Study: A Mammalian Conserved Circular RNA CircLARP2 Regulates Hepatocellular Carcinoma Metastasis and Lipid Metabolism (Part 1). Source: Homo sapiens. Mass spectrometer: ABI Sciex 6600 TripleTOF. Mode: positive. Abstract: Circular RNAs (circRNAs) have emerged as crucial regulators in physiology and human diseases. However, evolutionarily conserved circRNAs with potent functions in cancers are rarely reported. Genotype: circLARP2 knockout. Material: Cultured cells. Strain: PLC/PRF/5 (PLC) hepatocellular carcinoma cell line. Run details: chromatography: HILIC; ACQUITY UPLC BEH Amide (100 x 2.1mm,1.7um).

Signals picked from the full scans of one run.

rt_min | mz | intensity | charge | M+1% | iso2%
14.44 | 856.7128 | 7.0e6 | 1 | 60 | -
14.44 | 633.6364 | 5.7e6 | - | - | -
14.44 | 688.5996 | 2.6e6 | 1 | 43 | 15
14.44 | 826.6646 | 2.2e6 | 1 | 62 | -
14.48 | 826.7116 | 3.7e6 | 1 | 60 | -
14.49 | 646.6100 | 1.4e7 | 1 | 43 | -
14.49 | 848.6936 | 1.3e7 | 1 | 52 | -
14.49 | 606.6176 | 8.0e6 | 1 | 45 | 9
14.49 | 808.7013 | 5.6e6 | 1 | 55 | 15
14.49 | 906.7300 | 2.2e6 | 1 | 69 | 17
14.51 | 836.6939 | 1.9e7 | 1 | 53 | 16
14.51 | 652.6556 | 8.7e6 | 1 | 44 | 12
14.51 | 814.7142 | 7.6e6 | - | - | -
14.51 | 852.6778 | 4.7e6 | 1 | 54 | -
14.51 | 880.7147 | 3.6e6 | 1 | 61 | -
14.51 | 634.6469 | 3.1e6 | 1 | 50 | -
14.53 | 946.7253 | 1.7e6 | 1 | 66 | -
14.56 | 684.6257 | 1.7e7 | 1 | 46 | 12
14.56 | 662.6439 | 8.2e6 | 1 | 49 | 13
14.56 | 700.5988 | 1.6e6 | 1 | 55 | -
14.58 | 626.6222 | 2.2e6 | 1 | 42 | -
14.59 | 668.6543 | 8.2e6 | 1 | 50 | 12
14.59 | 690.6363 | 3.5e6 | 1 | 49 | 11
14.61 | 1320.2471 | 1.8e6 | 1 | 80 | 42
14.61 | 812.6515 | 1.6e6 | 1 | 27 | -
14.63 | 786.6364 | 5.3e6 | 1 | 51 | -
14.63 | 680.6647 | 2.8e6 | - | - | -
14.65 | 1294.2314 | 1.5e7 | 1 | 85 | 39
14.65 | 264.2681 | 1.4e7 | 1 | 24 | -
14.65 | 808.7010 | 1.0e7 | 1 | 59 | 15
14.65 | 826.7111 | 7.7e6 | 1 | 50 | 12
14.65 | 646.6459 | 5.6e6 | 1 | 48 | 9
14.65 | 675.5868 | 3.3e6 | 1 | 36 | -
14.65 | 588.6070 | 2.6e6 | 1 | 49 | -
14.65 | 737.7477 | 2.0e6 | 1 | 59 | -
14.65 | 924.7390 | 1.9e6 | - | - | -
14.66 | 600.6068 | 2.0e7 | 1 | 48 | 10
14.66 | 848.6938 | 2.0e7 | 1 | 56 | 21
14.66 | 800.6879 | 4.8e6 | 1 | 56 | 15
14.66 | 250.2525 | 4.1e6 | 1 | 20 | -
14.66 | 681.6859 | 2.5e6 | 1 | 52 | -
14.68 | 1024.7617 | 1.3e7 | 1 | 63 | 25
14.68 | 660.6641 | 6.0e6 | 1 | 57 | 11
14.68 | 984.7694 | 5.5e6 | 1 | 64 | 24
14.69 | 1002.7799 | 1.1e7 | 1 | 64 | 23
14.69 | 688.6215 | 1.7e6 | 1 | 42 | -
14.72 | 624.6277 | 4.7e6 | - | - | -
14.74 | 846.6931 | 2.0e7 | 1 | 54 | -
14.74 | 920.7064 | 6.1e6 | 1 | 60 | -
14.74 | 868.6747 | 2.9e6 | 1 | 54 | -
14.79 | 607.5656 | 1.9e7 | 1 | 45 | 11
14.79 | 341.3045 | 9.0e6 | 1 | 25 | -
14.79 | 313.2730 | 7.7e6 | 1 | 22 | -
14.79 | 565.5544 | 6.8e6 | 1 | 42 | 8
14.79 | 642.6015 | 3.9e6 | 1 | 43 | -
14.79 | 633.5813 | 3.3e6 | 1 | 50 | 18
14.79 | 1188.1054 | 3.2e6 | 1 | 69 | 27
14.79 | 583.5651 | 2.5e6 | 1 | 45 | -
14.80 | 894.6904 | 1.5e7 | 1 | 61 | 19
14.80 | 1230.1160 | 6.1e6 | 1 | 75 | 40
14.80 | 663.5312 | 5.8e6 | 1 | 40 | 16
14.80 | 1272.1263 | 3.6e6 | 1 | 97 | 43
14.80 | 395.3512 | 2.8e6 | 1 | 31 | -
14.80 | 668.6180 | 2.5e6 | 1 | 53 | -
14.82 | 673.5731 | 1.5e7 | 1 | 49 | -
14.82 | 659.5950 | 4.9e6 | 1 | 55 | 16
14.82 | 922.7217 | 2.9e6 | 1 | 58 | -
14.82 | 962.6786 | 2.4e6 | 1 | 59 | 21
14.84 | 699.5885 | 2.2e7 | 1 | 46 | 11
14.84 | 865.7119 | 1.5e7 | 1 | 56 | 16
14.84 | 694.6332 | 4.4e6 | 1 | 47 | 20
14.84 | 339.2889 | 3.7e6 | 1 | 21 | -
14.84 | 933.6991 | 1.6e6 | 1 | 63 | 15
14.85 | 715.5638 | 2.6e6 | 1 | 49 | 20
14.85 | 722.6641 | 1.5e6 | 1 | 52 | 63
14.87 | 425.3767 | 1.6e6 | 1 | 44 | -
14.88 | 482.9531 | 5.9e6 | 2 | 63 | -
14.88 | 939.7875 | 5.4e6 | 1 | 54 | 21
14.88 | 752.6904 | 5.0e6 | 1 | 64 | 16
14.88 | 726.6746 | 3.3e6 | 1 | 61 | 18
14.88 | 964.8991 | 2.4e6 | 1 | 59 | 20
14.88 | 729.6144 | 1.7e6 | 1 | 56 | -
14.90 | 631.5626 | 8.4e6 | 1 | 43 | -
14.90 | 725.6044 | 5.1e6 | 1 | 54 | 13
14.90 | 689.5471 | 2.1e6 | 1 | 51 | -
14.92 | 965.8036 | 2.0e6 | 1 | 72 | 29
14.95 | 657.5784 | 5.2e6 | 1 | 48 | -
14.95 | 656.6305 | 4.0e6 | 1 | 52 | -
14.97 | 385.3460 | 2.0e6 | 1 | 28 | -
14.97 | 689.5818 | 1.9e6 | 1 | 43 | -
14.97 | 268.2994 | 1.8e6 | 1 | 20 | -
14.99 | 638.6435 | 8.6e6 | 1 | 54 | -
14.99 | 620.6330 | 3.8e6 | 1 | 45 | 12
14.99 | 660.6255 | 3.4e6 | 1 | 46 | -
14.99 | 288.9214 | 1.8e6 | - | - | -
15.00 | 1008.3045 | 6.7e6 | 1 | 86 | 82
15.00 | 1007.2876 | 3.9e6 | - | - | -
15.02 | 608.6330 | 1.7e7 | 1 | 46 | 9
15.04 | 698.6409 | 2.5e7 | 1 | 51 | 13
15.04 | 676.6592 | 1.5e7 | 1 | 49 | 14
15.04 | 714.6149 | 2.2e6 | 1 | 52 | -
15.06 | 640.6371 | 3.6e6 | 1 | 48 | -
15.06 | 1348.2777 | 3.3e6 | 1 | 98 | 46
15.06 | 852.6435 | 2.9e6 | 1 | 46 | -
15.06 | 874.6246 | 1.5e6 | - | - | -
15.07 | 862.7089 | 2.0e7 | 1 | 57 | 16
15.07 | 830.6613 | 1.1e7 | 1 | 50 | 16
15.07 | 689.6427 | 3.8e6 | 1 | 44 | -
15.09 | 802.5827 | 1.8e6 | - | - | -
15.10 | 822.7163 | 2.5e7 | 1 | 61 | 20
15.10 | 840.7269 | 1.7e7 | 1 | 59 | 18
15.10 | 660.6619 | 1.2e7 | 1 | 47 | 12
15.10 | 292.2992 | 2.9e6 | 1 | 19 | -
15.10 | 642.6538 | 1.8e6 | 1 | 44 | -
15.10 | 1512.3458 | 1.6e6 | 1 | 121 | 81
15.12 | 602.6222 | 1.4e7 | 1 | 46 | 7
15.12 | 695.7032 | 1.4e7 | 1 | 48 | 11
15.12 | 282.2786 | 1.3e7 | 1 | 17 | -
15.12 | 751.7633 | 1.3e7 | 1 | 53 | 15
15.12 | 688.5991 | 1.1e7 | 1 | 50 | 14
15.12 | 737.7478 | 7.5e6 | 1 | 49 | 14
15.12 | 723.7322 | 6.9e6 | 1 | 59 | 12
15.12 | 603.5339 | 2.4e6 | 1 | 40 | -
15.12 | 578.5217 | 1.6e6 | - | - | -
15.14 | 1300.2801 | 2.6e7 | 1 | 101 | 50
15.14 | 368.3880 | 4.6e6 | 1 | 29 | -
15.14 | 1345.3377 | 4.4e6 | 1 | 93 | 38
15.14 | 252.2681 | 4.0e6 | 1 | 21 | -
15.14 | 734.5960 | 3.1e6 | 1 | 67 | -
15.15 | 740.6128 | 2.4e6 | 1 | 53 | -
15.15 | 771.5429 | 1.7e6 | 1 | 55 | -
15.17 | 694.6807 | 5.5e6 | - | - | -
15.18 | 856.7140 | 4.9e6 | 1 | 51 | -
15.18 | 882.7299 | 4.1e6 | 1 | 51 | -
15.18 | 845.7464 | 2.5e6 | 1 | 51 | -
15.18 | 718.6141 | 2.0e6 | 1 | 65 | -
15.18 | 310.3097 | 1.6e6 | - | - | -
15.20 | 860.7081 | 1.9e6 | 1 | 56 | -
15.21 | 638.6435 | 2.2e6 | 1 | 46 | -
15.25 | 698.6414 | 3.5e6 | 1 | 47 | -
15.27 | 886.7244 | 3.7e6 | 1 | 65 | 19
15.28 | 713.6061 | 1.9e6 | 1 | 55 | 17
15.30 | 288.9215 | 1.8e6 | - | - | -
15.32 | 536.4374 | 4.4e6 | 1 | 47 | 12
15.37 | 840.6858 | 6.6e6 | 1 | 62 | 22
15.37 | 795.6284 | 3.5e6 | 1 | 63 | 19
15.37 | 817.6097 | 3.2e6 | 1 | 65 | 21
15.37 | 678.6752 | 2.6e6 | 1 | 47 | -
15.37 | 884.7449 | 1.7e6 | 1 | 55 | -
15.37 | 812.6542 | 1.6e6 | 1 | 41 | -
15.39 | 832.7141 | 3.3e6 | 1 | 56 | 18
15.41 | 686.6412 | 1.6e7 | 1 | 50 | -
15.41 | 858.7292 | 5.1e6 | 1 | 60 | 16
15.41 | 665.6628 | 5.1e6 | 1 | 24 | -
15.41 | 648.6563 | 4.3e6 | - | - | -
15.41 | 1345.9166 | 3.8e6 | 1 | 81 | 34
15.41 | 628.6382 | 2.7e6 | 1 | 46 | -
15.41 | 1362.9430 | 2.4e6 | 1 | 72 | 43
15.42 | 1367.8978 | 2.2e6 | 1 | 101 | 47
15.44 | 674.6411 | 1.6e7 | 1 | 44 | 11
15.44 | 634.6487 | 8.6e6 | 1 | 48 | 12
15.44 | 492.5132 | 2.1e6 | 1 | 36 | -
15.46 | 622.6487 | 5.0e6 | 1 | 49 | 12
15.51 | 602.6226 | 4.1e6 | 1 | 43 | 13
15.51 | 564.6071 | 1.8e6 | 1 | 47 | -
15.53 | 1371.9320 | 6.0e6 | 1 | 84 | 37
15.53 | 1388.9587 | 4.1e6 | 1 | 83 | 43
15.53 | 1393.9133 | 3.6e6 | 1 | 91 | 45
15.53 | 1415.8932 | 1.6e6 | 1 | 78 | 44
15.58 | 686.6410 | 2.0e7 | 1 | 46 | 12
15.58 | 664.6591 | 1.4e7 | 1 | 47 | 12
15.58 | 628.6380 | 3.6e6 | 1 | 51 | 12
15.58 | 264.2681 | 2.9e6 | 1 | 19 | -
15.58 | 708.6964 | 1.7e6 | 1 | 32 | -
15.60 | 874.7241 | 1.0e7 | 1 | 56 | 17
15.60 | 573.4868 | 1.0e7 | 1 | 41 | -
15.60 | 1082.3227 | 5.8e6 | 1 | 104 | 99
15.60 | 926.7557 | 4.4e6 | 1 | 54 | 16
15.60 | 1081.3058 | 2.4e6 | - | - | -
15.60 | 710.6452 | 1.7e6 | 1 | 45 | -
15.61 | 1397.9475 | 6.9e6 | 1 | 82 | 40
15.61 | 1414.9726 | 4.5e6 | 1 | 81 | 53
15.63 | 941.8026 | 1.7e7 | 1 | 64 | 21
15.63 | 652.6589 | 1.2e7 | 1 | 49 | 13
15.63 | 1419.9274 | 3.5e6 | 1 | 82 | 55
15.63 | 963.7848 | 2.8e6 | 1 | 53 | 20
15.65 | 701.6041 | 1.6e7 | 1 | 46 | 12
15.65 | 696.6489 | 3.0e6 | 1 | 48 | -
15.65 | 717.5782 | 2.9e6 | - | - | -
15.65 | 661.6118 | 2.9e6 | 1 | 48 | 13
15.65 | 892.7158 | 2.6e6 | 1 | 68 | 21
15.65 | 724.6778 | 2.1e6 | 1 | 44 | 18
15.68 | 967.8183 | 2.4e7 | 1 | 61 | 22
15.68 | 722.6644 | 6.2e6 | 1 | 52 | -
15.68 | 687.6266 | 6.1e6 | 1 | 47 | 11
15.68 | 423.3823 | 4.6e6 | 1 | 31 | -
15.68 | 922.7217 | 3.7e6 | 1 | 60 | -
15.68 | 989.8005 | 3.6e6 | 1 | 74 | 25
15.68 | 750.6954 | 3.4e6 | 1 | 53 | 14
15.68 | 522.5600 | 2.3e6 | 1 | 38 | -
